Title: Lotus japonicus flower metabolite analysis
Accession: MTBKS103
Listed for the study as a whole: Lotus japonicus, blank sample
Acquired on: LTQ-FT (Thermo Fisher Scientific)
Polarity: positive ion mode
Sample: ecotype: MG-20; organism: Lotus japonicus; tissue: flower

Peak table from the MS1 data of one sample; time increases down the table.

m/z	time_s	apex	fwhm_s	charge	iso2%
1162.420	1215	2.3e4	5	-	-
389.258	1216	6.6e4	3	-	-
794.339	1216	2.5e4	3	-	-
345.231	1217	2.3e4	7	-	-
411.163	1217	4.1e4	3	-	-
609.182	1218	2.9e4	10	-	-
787.230	1218	5.4e4	6	-	-
859.252	1219	5.7e4	6	-	-
770.172	1219	2.7e4	5	-	-
267.236	1219	2.7e4	11	-	-
327.202	1220	2.1e4	4	-	-
285.210	1221	1.7e4	5	-	-
663.194	1222	3.8e4	3	-	-
537.185	1222	1.5e4	4	-	-
658.235	1222	9.4e4	13	1	-
329.236	1222	1.3e4	9	-	-
277.140	1223	1.2e5	3	-	-
279.155	1223	4.2e4	14	-	-
266.233	1224	1.0e5	10	-	-
627.120	1224	6.1e4	44	-	-
579.171	1224	2.3e4	7	-	-
349.185	1226	6.1e4	4	-	-
389.255	1226	4.7e4	2	-	-
249.206	1226	6.2e4	5	-	-
252.217	1226	4.3e4	28	-	-
1146.344	1226	3.9e4	4	-	-
271.188	1226	2.6e4	41	-	-
424.184	1227	4.6e4	4	-	-
423.180	1227	8.5e4	7	-	-
250.208	1228	6.9e4	3	-	-
627.156	1228	1.2e5	7	-	-
901.289	1228	4.0e4	6	-	-
870.304	1229	1.4e5	6	1	-
240.181	1229	2.4e4	11	-	-
262.090	1229	2.2e4	5	-	-
302.114	1229	2.0e4	6	-	-
285.210	1229	1.5e4	10	-	-
887.199	1230	2.5e4	4	-	-
870.268	1230	9.8e4	6	1	-
249.206	1230	5.6e4	3	-	-
581.235	1230	2.0e4	5	-	-
1089.321	1231	4.8e4	7	1	-
524.224	1231	4.8e4	6	-	-
260.113	1231	4.7e4	8	-	-
860.255	1231	4.0e4	5	-	-
422.196	1232	6.9e4	6	-	-
283.175	1232	2.2e4	5	-	-
252.217	1233	9.3e4	3	-	-
266.233	1233	1.0e5	4	-	-
859.252	1233	8.5e4	6	-	-
406.207	1233	8.0e4	7	-	-
338.181	1233	3.9e4	6	-	-
393.210	1233	1.5e4	4	-	-
372.188	1234	9.1e4	3	-	-
700.282	1234	3.2e4	6	-	-
799.293	1234	3.2e4	6	-	-
873.267	1234	1.9e4	7	-	-
851.224	1235	1.0e5	8	1	-
249.206	1235	6.9e4	19	-	-
267.236	1235	1.4e4	10	-	-
224.186	1237	2.2e4	8	-	-
349.183	1237	2.0e4	9	-	-
561.195	1238	5.1e4	6	-	-
406.244	1239	5.5e4	6	-	-
743.204	1239	5.2e4	6	-	-
224.186	1239	1.5e4	4	-	-
328.233	1239	7.8e4	16	-	-
870.305	1239	7.6e4	6	1	-
374.144	1240	9.6e4	7	-	-
579.171	1240	1.8e4	6	-	-
926.240	1241	3.1e4	5	-	-
283.175	1241	2.1e4	7	-	-
461.164	1242	1.2e5	3	-	-
256.176	1242	4.6e4	30	-	-
453.210	1243	5.4e4	5	-	-
437.236	1244	7.5e4	8	-	-
712.278	1244	3.8e4	6	-	-
415.254	1245	6.2e4	7	-	-
751.350	1245	5.3e4	5	-	-
370.111	1245	3.4e4	9	-	-
815.226	1245	2.8e4	6	-	-
460.303	1246	1.3e5	2	-	-
240.181	1246	1.2e5	3	-	-
409.184	1246	5.9e4	7	-	-
658.235	1246	3.1e4	9	-	-
579.171	1246	2.1e4	13	-	-
790.423	1247	3.6e4	5	-	-
224.186	1247	2.2e4	9	-	-
407.210	1247	7.0e4	5	-	-
865.239	1248	3.2e4	5	-	-
277.139	1249	1.4e5	3	-	-
411.163	1249	3.4e4	8	-	-
356.190	1250	3.9e4	3	-	-
266.233	1250	1.1e5	20	1	-
1097.336	1251	1.3e5	8	1	20
862.241	1251	4.0e4	12	-	-
843.224	1251	3.5e4	7	1	-
628.123	1251	1.8e4	7	-	-
1119.319	1251	1.8e4	4	-	-
345.231	1252	3.0e4	3	-	-
1114.363	1252	5.6e4	7	1	-
249.206	1253	6.4e4	7	-	-
700.282	1253	6.3e4	6	-	-
873.267	1254	1.1e5	7	1	-
503.192	1254	2.5e4	5	-	-
239.148	1255	1.1e5	3	-	-
262.127	1255	9.2e4	3	-	-
521.202	1255	9.5e4	7	-	-
561.194	1255	4.3e4	6	-	-
362.181	1255	3.5e4	5	-	-
899.346	1258	4.3e4	5	-	-
283.175	1258	2.0e4	12	-	-
258.124	1259	1.4e5	4	-	-
1313.425	1259	4.2e4	5	-	-
757.219	1259	3.6e4	8	-	-
713.256	1259	3.6e4	5	-	-
843.210	1259	3.0e4	9	-	-
478.219	1260	3.3e4	4	-	-
217.095	1261	8.3e4	5	-	-
973.310	1261	7.4e4	6	-	-
659.281	1261	4.7e4	6	-	-
277.141	1262	8.4e4	3	-	-
465.296	1262	9.8e4	6	-	-
252.217	1263	9.8e4	3	-	-
416.213	1263	1.2e5	13	-	-
421.168	1263	1.1e5	10	-	-
603.291	1263	1.0e5	6	1	-
1059.346	1263	9.3e4	6	1	-
607.286	1264	1.1e5	5	1	-
305.157	1264	2.4e4	5	-	-
859.239	1264	2.4e4	7	-	-
444.244	1266	6.6e4	6	-	-
408.223	1266	3.8e4	5	-	-
224.186	1266	2.3e4	4	-	-
651.277	1267	5.0e4	5	-	-
1003.340	1267	2.7e4	5	-	-
295.267	1267	2.6e4	5	-	-
303.155	1267	2.2e4	9	-	-
372.260	1268	1.4e5	3	-	-
911.342	1268	6.7e4	5	-	-
321.118	1269	9.1e4	8	-	-
714.226	1270	5.7e4	6	-	-
695.252	1270	5.7e4	5	-	-
266.233	1271	1.2e5	42	-	-
463.193	1271	5.5e4	10	-	-
739.216	1271	4.4e4	5	-	-
277.140	1271	2.3e4	16	-	-
371.114	1272	6.4e4	8	-	-
682.199	1272	5.2e4	13	-	-
416.212	1273	1.4e5	2	-	-
394.190	1273	4.7e4	5	-	-
595.166	1273	1.5e5	5	-	-
718.237	1273	5.8e4	7	-	-
479.224	1273	1.7e4	5	-	-
703.272	1274	8.7e4	5	-	-
249.206	1274	7.9e4	8	-	-
627.119	1274	2.7e4	12	-	-
328.233	1275	1.4e5	7	-	-
279.155	1275	5.1e4	11	-	-
262.129	1275	2.8e4	6	-	-
812.296	1276	6.0e4	4	-	-
465.173	1277	1.1e5	5	-	-
391.285	1277	1.5e4	10	-	-
224.186	1278	2.1e4	10	-	-
271.188	1278	1.4e5	3	-	-
923.283	1278	8.5e4	5	1	-
526.156	1279	3.3e4	23	-	-
483.106	1280	7.1e4	14	-	-
482.093	1280	6.1e4	24	-	-
283.174	1281	9.7e4	4	-	-
483.101	1281	7.9e4	23	-	-
267.236	1282	2.5e4	22	-	-
504.338	1283	1.4e5	6	-	-
319.045	1283	5.8e4	12	-	-
459.280	1283	3.5e4	4	-	-
432.281	1284	3.2e4	22	-	-
301.139	1285	8.0e4	3	-	-
961.157	1285	6.9e4	14	1	-
984.176	1285	6.5e4	22	-	-
484.105	1285	2.6e4	5	-	-
596.161	1285	1.7e4	5	-	-
256.176	1286	3.9e4	13	-	-
481.262	1286	2.0e4	5	-	-
479.083	1286	1.4e4	7	-	-
374.145	1288	9.1e4	5	-	-
366.157	1289	6.7e4	4	-	-
682.199	1289	4.2e4	11	-	-
348.129	1289	3.7e4	9	-	-
416.286	1289	1.7e4	11	-	-
727.209	1290	1.2e5	5	1	-
985.178	1290	1.9e4	9	-	-
983.172	1291	1.2e5	26	-	-
503.080	1291	5.1e4	22	-	-
207.159	1291	1.6e4	12	-	-
263.149	1292	3.8e4	6	-	-
416.213	1293	4.0e4	3	-	-
277.139	1295	7.7e4	3	-	-
319.045	1295	4.4e4	8	-	-
328.234	1295	1.4e5	3	-	-
484.105	1296	2.4e4	6	-	-
416.213	1297	1.6e4	6	-	-
391.284	1297	1.4e4	6	-	-
283.176	1298	8.9e4	3	-	-
345.229	1298	4.0e4	2	-	-
266.233	1298	1.0e5	3	-	-
300.202	1298	8.2e4	7	-	-
612.150	1298	1.9e4	7	-	-
335.134	1298	1.8e4	6	-	-
372.259	1299	8.2e4	3	-	-
1221.317	1299	8.5e4	6	1	-
799.231	1299	5.0e4	6	1	-
1114.239	1299	2.4e4	6	-	-
869.273	1299	1.9e4	5	-	-
353.144	1300	7.3e4	9	-	-
406.207	1300	5.9e4	8	-	-
375.126	1300	2.2e4	6	-	-
1113.235	1301	5.2e4	8	-	-
374.145	1301	2.9e4	6	-	-
641.208	1302	6.6e4	24	-	-
633.143	1302	1.6e4	5	-	-
266.233	1303	1.2e5	5	-	-
283.175	1303	1.9e4	14	-	-
406.244	1304	4.7e4	7	-	-
279.155	1305	1.2e5	3	-	-
416.283	1305	4.5e4	2	-	-
510.178	1305	3.4e4	3	-	-
960.261	1305	6.6e4	6	-	-
465.195	1306	8.6e4	8	-	-
488.270	1306	4.1e4	9	-	-
239.148	1306	9.8e4	3	-	-
961.265	1307	4.0e4	5	-	-
1136.330	1307	2.9e4	5	-	-
249.206	1307	8.5e4	6	-	-
829.241	1308	1.1e5	8	1	-
1065.311	1308	3.8e4	5	1	-
696.245	1308	3.2e4	5	-	-
240.180	1308	2.2e4	4	-	-
301.140	1309	7.7e4	4	-	-
266.233	1309	1.3e5	6	-	-
419.250	1309	1.1e5	6	-	-
349.183	1310	1.5e4	10	-	-
382.171	1312	3.6e4	4	-	-
716.270	1312	5.6e4	6	-	-
402.179	1312	5.1e4	7	-	-
757.221	1312	2.1e4	5	-	-
303.155	1313	2.9e4	16	-	-
266.233	1314	1.2e5	11	-	-
249.206	1314	7.4e4	3	1	-
896.283	1314	5.9e4	14	1	-
295.268	1315	7.8e4	3	-	-
370.171	1315	1.0e5	8	1	-
224.186	1315	3.0e4	30	-	-
375.126	1315	2.5e4	5	-	-
452.127	1315	2.4e4	5	-	-
252.216	1316	1.1e5	3	-	-
468.150	1316	5.4e4	8	-	-
353.144	1316	4.9e4	6	-	-
557.198	1316	2.0e4	4	-	-
451.124	1317	1.4e5	8	-	-
918.266	1317	3.2e4	8	-	-
305.157	1317	8.4e4	3	-	-
520.333	1318	1.2e5	8	1	-
249.206	1318	8.3e4	9	-	-
631.249	1318	7.9e4	5	-	-
260.113	1318	4.1e4	7	-	-
730.286	1318	3.5e4	6	-	-
548.365	1318	3.2e4	8	-	-
283.175	1318	1.5e4	6	-	-
289.071	1318	1.0e5	3	-	-
627.156	1318	2.8e4	6	-	-
363.155	1318	2.9e4	7	-	-
303.155	1318	2.6e4	8	-	-
642.240	1318	2.0e4	8	-	-
239.149	1319	9.1e4	3	-	-
450.158	1319	3.0e4	13	-	-
857.273	1320	6.6e4	7	1	-
922.263	1320	2.2e4	7	-	-
261.131	1320	1.5e4	5	-	-
512.343	1321	3.4e4	7	-	-
914.258	1321	3.2e4	9	-	-
1105.269	1321	3.0e4	5	-	-
207.159	1322	1.4e5	3	-	-
1001.352	1322	3.8e4	6	-	-
391.285	1322	1.9e4	12	-	-
641.211	1323	1.0e5	3	-	-
647.159	1323	5.3e4	6	-	-
1249.350	1323	4.2e4	5	-	-
710.260	1323	3.1e4	6	-	-
1267.379	1323	1.9e4	5	-	-
857.236	1323	1.4e4	4	-	-
279.154	1325	9.4e4	6	-	-
1104.340	1325	3.6e4	6	1	-
1075.294	1325	2.3e4	5	-	-
432.280	1326	2.8e4	9	-	-
266.233	1326	1.2e5	7	-	-
682.199	1326	6.9e4	16	-	-
427.158	1327	3.2e4	5	-	-
357.118	1327	2.4e4	5	-	-
940.462	1327	1.6e4	5	-	-
283.176	1327	8.3e4	3	-	-
884.339	1328	7.3e4	5	1	-
388.254	1328	3.1e4	11	-	-
249.206	1328	8.1e4	12	-	-
683.203	1328	3.6e4	12	-	-
700.340	1328	2.3e4	5	-	-
536.228	1329	3.7e4	9	-	-
266.233	1330	1.2e5	20	-	-
1106.319	1331	4.6e4	5	-	-
207.159	1331	1.6e4	5	-	-
655.188	1332	6.1e4	6	1	-
285.211	1333	5.5e4	2	-	-
649.139	1333	9.5e4	7	1	-
1281.340	1333	3.7e4	4	-	-
450.158	1333	2.3e4	8	-	-
252.217	1334	1.1e5	5	-	-
644.261	1334	1.1e5	6	1	-
1275.290	1334	6.8e4	5	1	-
672.215	1335	2.3e4	5	-	-
873.316	1335	1.8e4	5	-	-
256.176	1336	3.9e4	29	-	-
303.050	1336	3.4e4	9	-	-
1238.345	1336	3.0e4	5	-	-
261.131	1336	2.2e4	7	-	-
247.166	1337	6.6e4	3	-	-
1221.267	1337	5.1e4	3	-	-
681.278	1338	6.1e4	8	-	-
598.175	1338	2.4e4	8	-	-
1108.282	1338	4.1e4	6	-	-
1092.259	1338	2.8e4	5	-	-
1222.267	1338	1.6e4	5	-	-
1189.328	1339	1.4e5	7	1	28
1206.355	1339	1.2e5	6	1	-
465.095	1339	1.1e5	5	-	-
1211.309	1339	4.1e4	5	-	-
1113.238	1339	2.6e4	7	-	-
640.224	1339	2.1e4	6	-	-
1244.304	1339	1.9e4	5	-	-
680.250	1340	1.2e5	8	1	-
1059.265	1340	1.1e5	8	1	-
1091.255	1340	4.1e4	9	-	-
1081.246	1341	7.5e4	8	1	-
466.099	1341	2.4e4	7	-	-
1175.312	1342	1.2e5	6	1	29
946.228	1342	8.6e4	8	1	-
951.183	1342	5.0e4	6	1	-
929.200	1342	4.4e4	5	-	-
617.149	1343	6.3e4	13	-	-
487.085	1343	4.6e4	11	-	-
1192.338	1343	3.9e4	5	-	-
1207.300	1343	2.7e4	5	-	-
536.227	1343	2.7e4	5	-	-
1045.248	1344	6.1e4	8	1	-
1062.275	1344	4.2e4	6	-	-
467.110	1345	7.7e4	3	-	-
683.203	1345	3.7e4	9	-	-
504.266	1345	7.7e4	7	1	-
1161.295	1345	5.2e4	6	1	-
261.131	1345	2.2e4	15	-	-
550.244	1345	1.9e4	6	-	-
283.175	1345	1.7e4	8	-	-
532.297	1346	2.3e4	5	-	-
509.220	1347	1.1e5	4	-	-
305.156	1347	9.6e4	3	-	-
325.197	1347	8.4e4	5	-	-
586.250	1347	3.1e4	5	-	-
267.236	1347	1.7e4	10	-	-
564.359	1348	9.8e4	7	1	-
682.199	1348	7.5e4	15	-	-
360.202	1348	4.2e4	8	-	-
391.284	1348	1.9e4	5	-	-
303.155	1348	2.5e4	6	-	-
238.071	1348	2.1e4	7	-	-
279.155	1349	1.2e5	3	-	-
262.127	1349	1.2e5	3	-	-
308.171	1349	8.2e4	11	-	-
451.079	1349	5.7e4	4	-	-
453.090	1349	1.6e4	4	-	-
918.195	1350	4.3e4	6	-	-
388.254	1351	5.9e4	19	-	-
548.234	1351	6.1e4	8	-	-
855.258	1351	2.5e4	4	-	-
435.259	1351	1.9e4	5	-	-
901.168	1352	7.7e4	6	1	-
473.069	1352	3.9e4	7	-	-
923.151	1352	3.6e4	5	-	-
531.208	1352	2.7e4	5	-	-
681.253	1352	2.5e4	5	-	-
869.272	1352	2.2e4	8	-	-
432.280	1353	1.6e4	10	-	-
328.233	1354	1.2e5	28	-	-
1045.248	1356	5.6e4	5	-	-
480.169	1356	3.4e4	5	-	-
475.145	1356	3.0e4	5	-	-
492.172	1356	2.7e4	5	-	-
239.149	1356	1.9e4	5	-	-
642.240	1357	4.4e4	5	-	-
813.246	1358	1.4e5	6	1	-
618.152	1358	2.7e4	10	-	-
642.212	1358	1.4e4	4	-	-
1211.310	1358	1.2e5	12	1	-
